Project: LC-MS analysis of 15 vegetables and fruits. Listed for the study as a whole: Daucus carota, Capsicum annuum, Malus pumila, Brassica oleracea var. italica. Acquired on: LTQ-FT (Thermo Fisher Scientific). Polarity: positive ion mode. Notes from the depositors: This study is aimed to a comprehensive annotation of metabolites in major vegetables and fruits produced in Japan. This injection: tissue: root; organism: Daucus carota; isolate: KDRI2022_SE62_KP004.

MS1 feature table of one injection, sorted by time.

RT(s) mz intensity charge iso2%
3424 602.310 1.3e4 - -
3424 847.061 6.3e3 - -
3424 846.067 6.2e3 - -
3424 216.123 4.3e3 - -
3427 747.087 1.3e4 - -
3431 461.159 1.7e4 - -
3431 614.739 1.6e4 - -
3431 568.268 1.2e4 - -
3431 265.143 6.9e3 - -
3431 560.147 4.0e3 - -
3434 418.206 3.3e4 1 -
3434 373.128 8.3e3 - -
3434 751.762 6.3e3 - -
3434 265.118 3.9e3 - -
3437 720.209 4.0e4 1 13
3437 962.244 1.1e4 - -
3437 964.818 9.9e3 - -
3437 847.054 7.1e3 - -
3437 224.012 6.0e3 - -
3437 195.088 4.0e3 - -
3440 391.339 2.9e3 - -
3444 748.641 1.2e4 - -
3444 616.296 1.1e4 - -
3444 499.216 9.0e3 - -
3447 600.257 2.8e4 1 -
3447 962.237 1.1e4 - -
3451 759.414 6.6e3 - -
3451 560.134 3.7e3 - -
3454 549.174 2.3e4 1 -
3454 741.404 1.9e4 1 -
3458 562.071 4.9e3 - -
3458 319.284 2.8e3 - -
3462 416.191 7.5e3 - -
3462 531.152 4.8e3 - -
3465 227.983 4.3e3 - -
3472 420.222 1.5e4 - -
3472 615.790 7.7e3 - -
3475 387.107 4.9e3 - -
3475 671.543 4.1e3 - -
3479 549.138 1.4e4 - -
3482 745.259 1.7e4 1 -
3482 632.289 1.3e4 - -
3487 199.188 3.5e3 - -
3492 839.162 6.5e3 - -
3492 847.066 6.5e3 - -
3499 308.149 5.9e4 1 -
3499 527.175 4.0e4 1 -
3499 843.095 1.3e4 - -
3503 582.247 1.1e4 - -
3503 544.201 9.8e3 - -
3503 749.418 4.5e3 - -
3509 959.679 6.6e3 - -
3509 920.556 4.8e3 - -
3509 236.091 3.6e3 - -
3512 967.412 7.8e3 - -
3515 1120.617 6.5e3 - -
3517 962.240 1.1e4 - -
3517 568.269 6.5e3 - -
3524 584.263 1.3e4 - -
3524 566.163 1.1e4 - -
3532 253.086 3.8e3 - -
3536 387.107 1.1e4 - -
3536 964.822 1.1e4 - -
3536 519.160 8.5e3 - -
3539 750.203 1.6e4 - -
3539 333.298 4.7e3 - -
3543 341.139 7.4e3 - -
3547 547.161 1.1e4 - -
3551 596.176 7.6e4 1 -
3551 543.127 5.6e4 1 -
3551 674.093 2.4e4 - -
3551 617.105 1.7e4 - -
3551 670.709 7.9e3 - -
3551 846.071 6.4e3 - -
3555 561.139 4.5e4 1 -
3555 601.131 2.1e4 1 -
3555 967.414 9.5e3 - -
3555 673.091 6.8e3 - -
3558 614.739 1.7e4 - -
3558 195.065 3.9e3 - -
3561 610.565 9.3e3 - -
3566 843.095 1.4e4 - -
3566 381.245 3.4e3 - -
3569 739.390 3.0e4 1 -
3569 491.336 2.9e4 - -
3569 392.285 5.8e3 - -
3569 1124.104 5.6e3 - -
3573 223.096 7.5e4 1 -
3573 467.166 1.3e4 - -
3573 205.085 1.0e4 - -
3573 889.235 7.5e3 - -
3573 286.105 7.1e3 - -
3576 964.825 1.1e4 - -
3576 342.133 1.1e4 - -
3576 959.671 6.0e3 - -
3580 414.194 1.2e4 - -
3580 581.148 7.4e3 - -
3584 653.186 1.1e4 - -
3584 378.248 3.6e3 - -
3584 253.085 2.7e3 - -
